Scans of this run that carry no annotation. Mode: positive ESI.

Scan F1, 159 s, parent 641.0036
mass	RelativeIntensity
125.9868	7.3
280.9755	6.5
366.9051	5.6
394.9576	6.3
414.9471	5.4
438.8241	7.5
455.9774	6.6
465.7718	7.0
479.9720	6.0
505.0590	8.7
522.8461	5.6
539.9998	9.7
542.0103	10.3
558.0391	4.5
582.0175	12.8
602.0226	100.0
602.1889	4.1
603.0121	11.1
604.0130	4.6
609.1564	4.8
622.0271	4.3
637.9787	7.0
641.0011	22.5

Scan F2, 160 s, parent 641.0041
mass	RelativeIntensity
212.1034	8.2
226.1167	4.5
256.0709	6.5
280.9735	5.7
320.9990	5.7
352.9376	4.5
394.9892	4.4
403.8492	5.1
415.9743	4.2
455.9597	4.1
482.9900	4.3
497.1027	4.1
500.2725	6.5
517.9942	4.7
539.9794	6.1
542.0190	4.2
564.8146	4.7
582.0135	12.9
584.0345	4.7
601.9363	6.3
602.0212	100.0
603.0211	16.7
619.9581	10.9
622.0272	9.8
637.9718	5.0

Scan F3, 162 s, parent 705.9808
mass	RelativeIntensity
303.9672	6.5
312.8241	10.6
330.8184	7.8
350.7405	15.8
357.9849	7.5
476.8577	9.0
518.0316	5.9
540.8026	11.7
541.9837	9.0
547.1342	11.1
582.0172	6.9
583.0253	8.5
587.0365	7.8
599.9415	8.6
602.0089	21.0
602.0978	7.8
603.0450	6.0
603.1826	9.6
617.9720	15.8
624.8701	7.5
631.9681	8.6
644.0087	100.0
644.0586	13.7
645.0072	27.1
665.9873	6.2
685.9666	9.8
704.3685	15.0
705.9779	59.0

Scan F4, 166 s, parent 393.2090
mass	RelativeIntensity
161.0685	5.7
170.9690	8.6
209.1194	5.9
227.9356	6.9
229.9229	6.0
248.9589	5.6
271.2507	2.7
291.9367	9.7
291.9617	8.5
299.0688	11.1
300.9771	6.8
327.1892	5.1
339.2010	4.7
376.9367	5.2
393.2038	100.0

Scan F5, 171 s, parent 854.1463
mass	RelativeIntensity
123.0051	14.7
155.0045	14.7
335.0533	7.2
359.2227	8.6
369.8334	11.8
399.9028	12.1
412.0550	10.6
440.7356	10.5
450.8031	7.5
460.6532	10.0
492.8944	7.4
527.1016	7.7
533.6282	15.6
538.0023	9.6
582.1454	8.3
641.5989	10.0
644.0130	100.0
644.9986	18.0
647.0158	8.4
669.9058	12.7
670.9388	7.4
675.9273	8.4
679.7175	10.3
687.0867	8.0
771.9545	10.0
782.0784	8.0
825.9709	9.1
835.9143	6.9

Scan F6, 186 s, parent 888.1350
mass	RelativeIntensity
264.1163	6.3
267.1042	22.9
283.9363	4.2
412.4986	4.8
622.0150	7.0
644.0089	100.0
645.0104	12.1
670.7322	5.7
695.9693	7.3
803.8525	4.3

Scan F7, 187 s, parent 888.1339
mass	RelativeIntensity
212.0997	11.9
267.1129	25.8
268.1137	17.5
292.9557	7.6
324.8991	6.4
488.9851	6.4
493.9388	8.4
498.7144	7.5
522.4286	7.7
552.1859	6.6
612.5519	5.1
622.0242	4.4
644.0131	100.0
645.0248	18.5
664.0895	6.2
681.0242	5.4
730.8792	6.7
750.2711	5.4
783.0580	6.6
819.7097	4.8
829.9225	4.6

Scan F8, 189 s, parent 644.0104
mass	RelativeIntensity
187.0680	6.4
206.9840	9.1
234.9709	5.5
256.1302	6.8
266.9238	6.1
333.9463	4.9
337.0982	7.7
363.9870	7.6
373.9610	7.2
393.9656	8.9
433.9874	5.1
455.9740	6.1
456.0140	14.6
477.0027	7.0
521.9879	5.0
562.0243	5.5
563.0123	6.5
582.0311	13.7
583.0195	9.2
599.9468	7.7
601.9512	5.4
602.0213	41.3
603.0279	10.1
619.9662	5.2
622.0453	5.3
639.9612	10.4
641.4954	6.1
644.0096	100.0

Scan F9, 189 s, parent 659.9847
mass	RelativeIntensity
111.0742	17.0
188.0081	9.3
230.9060	9.0
242.9509	17.0
267.9225	9.7
274.8456	12.3
337.1778	14.2
341.2348	12.5
371.9072	10.6
379.0323	11.2
432.1537	10.3
469.8714	12.7
475.0805	7.6
533.0991	14.0
536.6819	13.1
537.1370	13.2
538.0134	13.6
539.9585	9.1
542.0176	8.8
546.9654	11.8
594.2960	7.1
601.9489	8.8
602.0237	100.0
603.0240	10.4
622.0289	7.6
639.9592	13.6
657.3802	8.4
659.9856	20.2

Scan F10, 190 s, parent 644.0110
mass	RelativeIntensity
137.9911	8.6
168.0032	11.5
226.9400	8.6
252.9817	10.4
352.0499	8.8
392.9220	7.8
393.9675	24.3
413.9750	7.8
416.9639	16.9
430.7945	7.2
457.9945	8.1
477.0111	8.2
516.7911	8.6
519.0081	10.1
519.9977	8.3
531.0131	8.0
540.0134	17.0
541.0046	9.0
574.0136	7.0
582.0232	8.2
602.0245	100.0
603.0414	39.1
603.1807	8.2
604.0194	7.0
619.9630	9.4
637.9968	8.6
639.9973	8.9
644.0185	82.4

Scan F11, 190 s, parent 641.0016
mass	RelativeIntensity
300.8768	5.0
300.9785	8.0
307.0921	4.7
329.0027	7.0
361.0100	6.6
365.3047	5.2
378.8767	5.4
436.0219	5.0
477.9896	5.6
524.9586	5.3
539.9965	5.7
541.9778	5.3
562.0126	5.3
569.3067	4.4
577.6152	9.7
582.0120	5.8
599.9565	6.2
602.0229	100.0
603.0153	9.1
604.0291	4.7
619.9626	7.6
641.0056	21.9

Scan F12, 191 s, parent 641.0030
mass	RelativeIntensity
148.0791	7.4
252.0519	5.5
294.1812	6.9
298.1820	4.9
329.2050	8.6
351.9527	6.1
352.9439	4.4
363.7915	4.7
373.9734	6.9
400.9362	4.7
461.8944	5.8
465.1670	6.6
467.7743	8.2
520.0102	10.4
540.0099	15.3
556.6348	5.9
582.0032	11.3
599.9703	8.0
600.8681	5.2
602.0256	100.0
603.0381	14.0
604.0336	4.5
613.0831	6.2
619.9642	6.2
621.9757	5.2
622.0382	8.5
638.9932	5.0
640.9966	29.7

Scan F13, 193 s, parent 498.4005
mass	RelativeIntensity
117.1519	5.6
166.1619	4.3
209.1632	35.6
210.1475	33.1
226.1902	7.7
227.1739	6.3
326.2843	12.5
337.2247	4.4
420.1344	4.2
435.3336	30.8
436.3437	9.9
453.3391	100.0
454.3427	23.8

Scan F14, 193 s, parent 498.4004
mass	RelativeIntensity
117.1353	8.4
182.1516	16.7
188.8194	12.4
209.0361	8.0
209.1635	59.5
210.1483	28.7
211.1511	13.0
226.1884	6.8
227.1734	32.5
228.1611	6.5
255.0100	8.2
301.8704	9.4
308.2800	24.0
311.1262	12.1
326.2757	12.1
331.2087	5.4
331.9457	8.4
336.2281	23.0
337.2222	14.8
339.1618	7.9
356.2601	7.2
369.0258	5.0
435.3311	95.8
436.3248	7.1
437.3445	7.9
453.3429	100.0
454.3451	48.4
455.3452	6.5

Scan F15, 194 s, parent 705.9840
mass	RelativeIntensity
124.0320	11.1
243.1269	14.2
469.1516	6.9
491.1501	5.6
513.7260	8.9
517.9460	8.8
518.0140	8.8
519.0819	10.2
519.1231	5.0
540.0189	11.1
550.7505	10.9
600.8589	10.4
602.0269	14.7
602.0663	14.4
603.0229	4.5
620.9515	7.3
622.0212	11.6
643.9274	8.3
644.0150	100.0
645.0061	51.1
646.0200	6.1
661.5109	6.0
685.9718	10.1
705.9803	76.0

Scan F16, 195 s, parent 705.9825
mass	RelativeIntensity
160.9884	16.1
217.1205	11.8
228.8990	10.6
246.9199	11.2
260.1583	7.7
262.7631	18.4
280.9240	14.7
314.0535	17.3
347.9019	18.4
430.7685	9.8
456.0000	14.2
497.6955	13.5
518.0085	8.7
575.9464	8.6
577.9528	10.3
582.0170	8.2
584.0200	11.3
596.6343	8.2
601.8386	12.3
602.0273	63.1
619.9673	13.4
644.0172	100.0
645.0003	12.2
678.0327	9.9
685.8877	7.7
686.0056	19.6
686.0537	16.6
705.9929	70.3

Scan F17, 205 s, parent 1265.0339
mass	RelativeIntensity
278.1539	9.8
307.1455	7.3
347.0925	7.5
365.1424	6.6
377.8657	4.4
379.8495	8.0
438.6779	5.1
470.8770	7.6
490.8954	4.6
580.1150	7.3
584.7264	8.4
603.8710	9.8
622.0227	9.5
622.0516	11.1
622.8861	6.8
643.8559	7.1
643.9186	5.4
644.0110	100.0
645.0132	21.1
646.0027	4.5
646.6767	6.5
664.9782	6.0
799.5294	4.5
920.3901	5.9
956.5591	6.0
1090.8605	6.3
1092.2742	5.7
1265.0409	5.3

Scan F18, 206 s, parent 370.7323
mass	RelativeIntensity
120.9729	35.8
132.0983	48.3
133.0810	100.0
153.0710	54.5
163.1203	73.9
166.0899	73.9
175.0693	38.6
211.0652	42.6
228.9668	45.5
240.1441	41.5
251.9821	76.1
258.1212	61.4
259.9665	36.4
261.1313	43.2
263.9125	39.8
295.1878	44.9
309.9951	47.7
311.0210	46.0
313.9341	35.8

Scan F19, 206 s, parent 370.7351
mass	RelativeIntensity
129.0551	65.5
133.0865	43.2
146.0939	45.9
177.0863	51.4
202.1066	74.3
229.0376	47.3
276.9839	58.8
277.9745	81.1
279.9804	100.0
300.9870	58.8
303.1432	47.3
308.9526	86.5

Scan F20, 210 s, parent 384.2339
mass	RelativeIntensity
135.0724	9.6
156.1348	17.5
158.1409	9.5
178.1154	13.6
183.1499	58.3
194.8579	7.0
196.1283	6.4
199.9615	8.7
203.1147	7.4
205.1290	100.0
252.1587	9.9
259.2406	7.4
310.9543	4.6
318.9583	6.7
327.1454	8.1
340.0477	6.8
360.2612	8.7

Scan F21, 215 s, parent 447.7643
mass	RelativeIntensity
105.0563	39.1
117.0858	45.4
124.0737	49.1
133.0828	100.0
135.0997	26.9
148.0144	41.2
177.1117	82.8
215.0553	22.7
216.1522	16.4
219.0658	42.4
219.1199	31.1
221.1445	48.3
233.0666	25.6
234.1457	27.7
257.1162	28.2
277.0941	24.0
284.2163	23.5
300.9679	26.0
303.0064	22.7
306.2943	20.6
330.0638	24.4
334.9658	17.6
346.0351	21.8
353.2090	26.9
404.2043	32.8
419.2216	16.4
425.7036	33.2

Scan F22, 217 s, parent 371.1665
mass	RelativeIntensity
107.0489	15.6
146.0957	11.5
221.2285	10.3
249.9679	9.8
267.9730	10.7
268.9787	10.0
279.9782	16.4
288.9893	10.9
289.9811	13.5
290.9955	9.6
297.9880	9.9
307.9891	14.2
318.9987	10.6
319.9970	9.7
320.9912	15.8
341.2212	11.5
371.1676	100.0

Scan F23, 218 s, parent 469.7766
mass	RelativeIntensity
133.0602	28.0
133.0829	100.0
139.0828	38.5
158.9953	36.2
177.1062	35.0
222.1279	23.7
233.0604	28.4
239.1444	21.4
250.9419	28.8
261.1519	41.3
297.7969	25.3
305.1557	28.8
337.1687	33.5
351.1650	20.2
351.7664	15.6
367.1015	35.8
392.9813	17.5
395.2131	30.3
395.2471	16.7
402.0326	13.2
425.7146	23.7
426.1528	18.7
435.2308	22.2
447.2538	30.3

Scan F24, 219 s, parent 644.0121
mass	RelativeIntensity
122.0096	15.7
191.0797	13.0
207.9533	18.4
227.8944	20.8
268.9899	12.9
295.1935	13.0
296.9283	12.7
300.9861	11.9
312.9334	10.2
371.9620	13.0
409.0508	13.6
435.9923	17.6
455.9840	12.2
459.0966	10.6
461.2116	10.8
519.0227	18.2
520.0933	10.0
540.0101	10.8
582.0049	29.1
582.3193	11.4
602.0131	56.8
603.0242	21.1
620.9581	9.7
622.9715	11.3
637.9635	10.8
639.9907	22.7
641.0088	26.3
644.0083	100.0

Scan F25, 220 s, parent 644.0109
mass	RelativeIntensity
232.2029	11.2
264.1718	8.5
290.9287	7.5
307.9265	8.5
307.9612	9.6
312.8106	10.2
350.9795	9.8
443.0143	11.0
455.9898	16.1
460.9704	13.2
521.0099	8.2
533.9310	10.5
538.0123	7.5
548.0969	9.9
582.0225	13.2
583.0073	8.3
597.9759	9.7
599.9787	12.4
602.0255	57.4
602.1056	8.1
603.0341	12.4
604.0245	15.7
609.2114	7.6
616.9274	9.1
619.9512	13.2
637.9642	17.4
639.9595	10.4
644.0079	100.0

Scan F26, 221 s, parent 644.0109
mass	RelativeIntensity
98.9987	13.4
179.9828	8.0
184.0364	12.2
210.9188	8.3
214.9939	7.8
227.9919	11.7
246.9389	12.2
272.9417	8.1
289.9254	8.7
310.9783	8.6
398.9779	10.2
413.9729	10.7
435.9777	8.3
437.0021	10.6
453.9825	9.3
459.9739	8.5
471.2291	10.3
517.9997	20.8
540.0078	13.4
561.9916	8.6
579.9548	8.0
581.9434	8.7
582.0190	19.5
601.9697	8.8
602.0250	100.0
620.9562	10.3
641.0087	8.8
644.0132	64.5

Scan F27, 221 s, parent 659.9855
mass	RelativeIntensity
98.0596	26.0
110.0680	16.6
123.1150	20.6
205.9839	12.1
243.0637	20.6
276.9971	16.0
292.9207	13.3
310.9940	20.4
311.1696	16.2
312.9918	15.1
341.1376	17.4
352.3746	20.8
404.1467	13.7
455.9690	20.4
468.9600	16.2
473.9986	14.1
474.9382	15.1
490.7678	13.3
518.0014	11.5
519.0843	13.5
562.0656	15.4
579.8871	10.3
582.8677	20.4
602.0234	100.0
602.8021	11.3
603.0276	20.0
641.0028	25.0
659.9794	12.9

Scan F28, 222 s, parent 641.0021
mass	RelativeIntensity
141.9661	5.5
168.9620	8.0
267.9351	6.1
330.9965	5.7
371.9754	5.4
373.9692	4.3
383.1711	5.0
391.9642	4.1
456.9822	4.2
465.6946	5.4
519.0619	5.4
519.9982	4.3
525.3314	4.1
541.0186	5.8
541.0709	4.1
542.9880	5.6
561.3307	6.8
582.0200	6.8
602.0225	100.0
603.0339	7.2
604.0230	5.4
623.2640	5.5
631.0187	4.7
631.5054	8.9
639.3224	6.7
641.0019	13.7

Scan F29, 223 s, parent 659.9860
mass	RelativeIntensity
214.9958	13.3
249.9641	25.3
290.0127	13.9
310.7543	12.7
337.9991	16.8
339.1993	19.9
354.8607	10.0
355.2101	17.0
358.8724	11.2
371.9744	11.6
404.0299	16.0
409.2432	8.3
424.8837	11.2
431.2347	13.9
450.9553	6.2
455.1845	14.1
468.2173	9.3
495.2422	14.3
504.0390	15.6
508.9139	8.3
510.7788	10.2
538.0155	14.1
543.0972	9.5
564.0793	6.4
602.0233	100.0
619.9739	9.5
637.9478	11.4
659.9831	14.9

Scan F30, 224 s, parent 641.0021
mass	RelativeIntensity
221.1438	5.3
308.9845	4.8
321.7912	6.4
346.9558	4.3
404.8054	5.5
453.9670	5.4
484.9072	5.5
489.8153	4.2
524.9257	5.5
530.7167	4.7
563.0119	6.9
570.8588	5.8
582.0244	7.8
602.0214	100.0
602.0917	5.4
603.0207	29.0
604.0509	4.5
619.9506	5.3
622.0206	7.3
640.9987	20.9

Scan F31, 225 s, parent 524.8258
mass	RelativeIntensity
102.0625	20.1
124.0753	14.1
133.0815	49.2
134.0837	12.7
140.0526	10.5
146.0872	18.3
168.8574	10.5
177.1103	100.0
178.1133	12.4
221.1256	9.6
240.1078	17.1
240.9546	7.8
288.1582	15.7
313.2025	15.6
346.9506	9.9
347.1744	8.5
380.9604	10.2
406.9902	7.2
440.0514	14.8
460.8702	7.5
510.5944	9.3

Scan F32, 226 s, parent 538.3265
mass	RelativeIntensity
124.0787	24.9
133.0562	5.1
133.0834	100.0
133.1231	5.8
155.1028	24.6
177.1104	27.0
177.2001	16.5
197.1256	8.8
206.1722	9.5
215.0238	16.0
221.1329	8.6
225.0867	6.3
229.1554	17.2
235.1182	9.3
245.1274	13.2
247.0062	5.8
285.0968	11.1
388.7796	8.9
417.0358	11.8
423.3235	18.9
431.0209	10.2
431.0692	9.5
441.2690	14.7
481.1504	17.2
484.1669	12.1
485.0381	11.4
519.2597	14.6
525.2827	6.7

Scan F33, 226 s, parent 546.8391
mass	RelativeIntensity
133.0816	66.8
148.0283	6.6
155.0920	17.8
156.1009	21.7
169.0982	12.1
177.1133	100.0
181.0035	12.7
188.0947	15.6
211.0315	10.8
215.0795	19.8
221.1362	8.6
251.0926	14.7
284.1805	10.6
287.1567	12.8
309.1299	7.0
312.0690	10.6
361.0270	12.7
393.2154	9.9
394.1896	22.6
432.9947	9.2
439.9654	14.7
444.9843	9.0
462.9309	9.9
487.1444	16.0
504.0625	9.0
507.2809	7.9
530.2672	11.2
545.2386	9.0

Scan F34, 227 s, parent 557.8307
mass	RelativeIntensity
117.0830	10.5
131.0587	21.2
133.0864	71.4
144.0755	22.5
166.0867	18.6
175.0063	14.3
177.1096	100.0
178.8865	16.7
199.0981	14.1
202.1207	14.6
221.1228	11.2
245.0187	17.4
263.1492	13.1
265.1637	23.0
266.1653	13.5
282.1902	14.1
309.1447	10.5
316.9529	13.3
357.2091	15.9
395.0125	12.3
397.2506	10.7
418.9959	13.1
444.2888	10.8
495.2734	15.9
499.0407	14.0
535.7802	15.8
546.0630	13.5

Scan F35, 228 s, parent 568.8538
mass	RelativeIntensity
113.0577	16.8
131.0717	15.9
133.0836	100.0
146.0902	12.2
157.0806	14.8
177.1078	76.9
178.1129	12.2
199.0928	16.4
199.1200	13.2
215.0864	11.3
220.9408	12.3
221.1384	18.9
229.0430	17.8
240.0306	17.3
244.1092	9.5
265.1651	11.6
277.1647	20.8
283.1784	12.7
295.1971	13.0
305.1868	15.2
307.0442	10.6
334.1650	14.5
390.9016	11.1
410.9330	10.1
455.0008	14.5
490.0008	14.8
525.2393	12.3
546.7664	12.9

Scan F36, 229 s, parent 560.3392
mass	RelativeIntensity
111.0774	10.0
116.9134	9.5
131.0705	11.7
133.0848	100.0
147.0987	10.8
153.0237	16.4
155.0943	12.5
159.1046	10.9
160.1046	12.9
175.1109	13.6
179.1267	9.5
181.0193	7.6
207.9292	7.4
221.1363	7.8
320.9324	6.4
334.9825	8.1
340.9615	4.6
390.9069	7.6
406.9029	9.3
409.0862	6.3
417.0029	8.6
421.8064	6.1
424.7922	5.9
449.2627	12.5
455.0707	8.3
529.5261	4.4
557.2344	6.8
557.8017	11.5

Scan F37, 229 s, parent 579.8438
mass	RelativeIntensity
102.0623	19.8
133.0806	100.0
166.0829	36.5
174.0717	34.9
176.9601	38.6
177.1107	39.1
188.0999	21.4
221.1344	30.2
232.1257	44.5
249.1610	25.6
263.1389	23.1
283.1721	23.5
307.1456	45.8
325.2091	27.7
339.2268	21.0
352.0950	28.6
353.2253	25.2
416.1170	22.7
437.0105	24.8
475.1879	30.2
478.0136	18.9
493.9292	27.3
508.2716	21.4
524.2319	32.3
525.2894	23.5
568.3102	20.2
568.8385	34.4
571.3279	78.6

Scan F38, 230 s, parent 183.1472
mass	RelativeIntensity
97.9677	15.0
102.0347	10.1
108.0015	24.2
109.0029	4.7
120.0417	4.5
122.0051	40.6
130.0358	12.1
132.9964	4.5
138.9400	4.7
138.9625	6.7
165.9768	100.0
166.0176	7.4
166.9815	21.5
174.9671	6.0

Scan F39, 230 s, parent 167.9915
mass	RelativeIntensity
111.0196	13.5
135.0114	84.6
136.0176	31.8
167.9886	100.0

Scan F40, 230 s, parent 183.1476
mass	RelativeIntensity
97.9673	4.4
107.9987	20.5
122.0027	16.8
130.0387	12.2
138.9650	5.0
165.9763	100.0
166.9740	8.1

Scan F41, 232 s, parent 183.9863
mass	RelativeIntensity
107.9982	20.5
122.0045	29.0
130.0405	4.1
138.9678	11.2
165.9756	100.0
166.9806	19.2
167.9700	10.3
183.9878	7.1

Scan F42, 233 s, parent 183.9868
mass	RelativeIntensity
102.0308	5.4
108.0011	22.1
109.9956	5.0
122.0026	27.3
130.0381	10.4
138.9649	5.0
165.9752	100.0
166.9823	18.8
167.9709	8.0
183.9855	5.7

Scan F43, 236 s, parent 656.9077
mass	RelativeIntensity
133.0832	100.0
134.0831	9.3
144.0760	14.4
157.0802	11.7
172.8921	11.9
175.0862	12.0
177.1067	32.3
178.1260	10.9
199.0731	12.6
200.1016	10.5
202.1098	13.8
219.1197	12.0
221.1201	13.0
222.1263	10.6
229.1544	12.4
271.0439	9.0
282.1491	10.5
282.1909	8.6
283.1677	9.7
287.1497	8.3
294.1688	12.0
309.1864	13.3
326.2186	9.0
347.1635	18.2
441.2564	8.0
524.8983	11.6
606.3567	9.0
627.0056	12.6

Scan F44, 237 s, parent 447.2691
mass	RelativeIntensity
102.0625	41.4
133.0857	100.0
155.0997	20.2
173.0434	13.9
186.9444	14.5
295.2065	17.1
332.1671	16.7
356.8911	10.6
359.2404	8.0
365.2145	20.0
366.1564	5.7
402.3291	11.2
437.2292	13.7

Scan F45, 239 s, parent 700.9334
mass	RelativeIntensity
133.0805	12.1
160.0059	15.3
168.1005	17.1
175.0847	18.2
177.1106	14.6
210.8307	14.8
212.9143	13.4
221.1359	19.5
270.8110	8.9
291.9610	16.3
301.0732	11.9
342.9729	13.1
352.1894	12.8
404.8470	15.5
424.0089	11.8
441.2701	11.6
461.0339	11.6
566.1155	11.4
573.9157	11.1
584.8818	9.4
588.8618	13.4
588.9139	10.9
602.0319	10.3
621.8454	9.4
622.0208	23.5
644.0114	100.0
644.9995	11.8
660.0879	15.5

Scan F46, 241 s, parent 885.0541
mass	RelativeIntensity
200.8929	5.5
206.8890	6.4
254.0397	5.4
259.1031	5.5
264.0273	100.0
265.0303	13.7
266.0058	6.1
266.0283	4.5
284.0236	5.9
332.9093	5.2
344.9762	5.2
349.0061	5.5
385.2694	5.9
390.7870	5.5
464.7311	5.5
488.4637	6.4
511.9284	4.5
581.8942	6.1
610.8736	6.1
644.0162	11.6
661.0470	4.5
664.7841	5.0
679.0160	5.9
706.7514	4.9

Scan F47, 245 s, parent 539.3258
mass	RelativeIntensity
102.0647	14.4
111.0737	21.1
117.0885	12.5
133.0477	19.2
133.0836	100.0
134.0736	16.7
144.0728	16.3
164.9193	9.7
177.1095	28.6
201.1122	10.5
201.9924	10.2
221.1323	23.4
222.1003	17.1
308.1587	10.7
327.1969	11.1
327.8719	13.7
336.8067	9.7
356.8849	9.8
391.1997	20.4
424.1907	11.6
437.2369	11.2
438.1867	13.9
447.1229	12.3
453.0674	10.9
489.0525	13.9
513.2724	14.9
513.6669	11.6
525.3176	11.4

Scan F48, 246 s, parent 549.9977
mass	RelativeIntensity
102.0629	16.4
115.0911	14.8
133.0845	100.0
143.0763	22.6
177.1081	28.5
178.1095	20.4
179.1204	16.7
221.1346	17.9
252.1633	9.3
263.1508	12.6
270.9461	11.7
272.0366	17.0
274.1275	11.7
274.8351	9.5
310.3375	16.3
335.7794	11.3
337.1163	13.4
394.2159	12.8
435.2904	11.7
437.0986	10.4
437.2404	15.3
440.9774	9.5
479.2368	9.5
483.8896	16.1
493.9934	9.3
512.1707	9.5
514.2722	9.7
535.2662	8.7

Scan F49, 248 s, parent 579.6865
mass	RelativeIntensity
102.0668	47.7
115.0701	16.3
125.0843	22.5
133.0857	100.0
134.0834	14.2
146.0878	16.3
159.0972	13.7
168.0984	15.8
177.1131	22.5
185.0756	16.0
188.9277	11.1
192.8533	10.1
211.1510	13.2
221.1376	18.4
271.0833	14.5
283.1111	15.1
348.1408	8.8
385.9920	11.7
395.1170	7.8
398.0549	9.0
400.8535	12.7
450.0322	8.5
455.9415	13.2
481.1730	9.4
529.0967	7.8
540.0145	9.8
554.3369	9.0
577.2572	11.9

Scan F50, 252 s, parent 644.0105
mass	RelativeIntensity
124.0745	12.6
133.0844	40.6
140.0173	8.9
170.9717	11.0
171.9489	10.4
177.1101	16.8
190.1137	9.2
221.1353	9.7
227.0990	11.1
270.9808	10.4
309.2066	14.9
373.0273	10.5
374.0797	18.1
391.0622	8.9
420.8843	8.8
429.0540	12.2
471.2515	8.8
474.7242	8.7
493.7493	8.9
498.0100	12.8
500.0016	14.9
512.7504	7.6
514.4011	14.0
558.0143	9.3
602.0236	100.0
603.0223	29.8
640.9828	10.7
644.0152	96.9

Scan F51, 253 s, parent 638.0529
mass	RelativeIntensity
118.0938	17.9
124.0759	18.0
133.0820	85.3
174.9206	11.5
175.0958	12.3
177.1157	44.7
196.0815	16.9
218.1025	12.0
268.1830	10.5
309.9816	9.7
310.9891	18.5
327.0237	12.9
339.0077	13.4
376.0609	11.5
397.0742	14.2
415.2099	10.2
439.1380	10.7
463.2480	9.9
482.7560	14.4
485.2970	10.0
510.8208	9.7
512.8928	19.3
525.0596	11.8
533.2652	12.3
580.1686	16.0
602.0261	100.0
603.0222	14.5
618.9924	11.8

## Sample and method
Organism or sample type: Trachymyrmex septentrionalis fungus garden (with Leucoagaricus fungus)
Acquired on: maXis
Sample: setting: North Carolina (colony collection site); health: healthy; extract: dichloromethane-methanol 2:1; latitude and longitude as deposited: 34.41 N, 78.98 W; material: fungus garden; method: UPLC C18 reversed phase, maXis Q-TOF, ESI positive
Title: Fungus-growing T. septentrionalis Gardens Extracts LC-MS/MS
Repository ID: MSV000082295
